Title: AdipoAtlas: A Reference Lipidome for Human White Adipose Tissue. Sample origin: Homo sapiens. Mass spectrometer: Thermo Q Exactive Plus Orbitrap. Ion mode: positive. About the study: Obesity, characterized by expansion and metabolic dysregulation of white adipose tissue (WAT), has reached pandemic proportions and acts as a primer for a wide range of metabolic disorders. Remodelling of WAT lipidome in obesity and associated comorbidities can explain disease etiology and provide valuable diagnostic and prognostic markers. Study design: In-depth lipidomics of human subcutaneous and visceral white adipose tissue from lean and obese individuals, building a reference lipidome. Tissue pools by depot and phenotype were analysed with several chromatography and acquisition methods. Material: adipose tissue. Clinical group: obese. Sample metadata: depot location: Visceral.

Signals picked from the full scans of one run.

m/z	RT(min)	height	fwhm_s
219.095	1.56	1.2e6	12
223.097	1.58	8.3e5	16
214.084	1.58	5.6e5	13
308.028	1.59	1.9e6	22
193.159	1.59	1.8e6	19
299.121	1.59	2.3e6	12
100.076	1.63	4.9e6	8
211.169	1.65	1.9e6	18
266.152	1.65	1.8e6	16
273.254	1.65	1.6e6	17
268.188	1.65	7.7e5	16
243.149	1.68	1.8e6	13
214.084	1.69	4.9e5	6
209.165	1.71	1.7e6	12
235.190	1.73	1.4e6	12
103.956	1.74	1.1e6	42
252.217	1.75	6.2e5	11
214.084	1.79	5.1e5	9
158.027	1.81	5.2e6	5
263.081	1.84	4.0e6	13
214.085	1.84	5.1e5	4
263.121	1.84	5.2e5	12
225.196	1.91	1.9e6	12
105.954	1.91	5.1e5	169
226.123	1.97	2.4e6	13
149.023	1.97	1.2e6	16
177.055	1.97	1.0e6	22
214.084	1.97	6.6e5	7
240.051	1.97	6.3e5	12
322.259	1.98	1.1e6	11
299.183	2.00	1.4e6	12
384.772	2.00	7.6e5	25
146.980	2.01	3.9e6	58
308.126	2.01	1.4e6	17
103.956	2.01	1.0e6	5
234.178	2.01	5.8e5	12
255.157	2.02	2.0e6	12
233.175	2.04	4.7e6	12
249.206	2.04	1.6e6	12
214.084	2.04	5.9e5	8
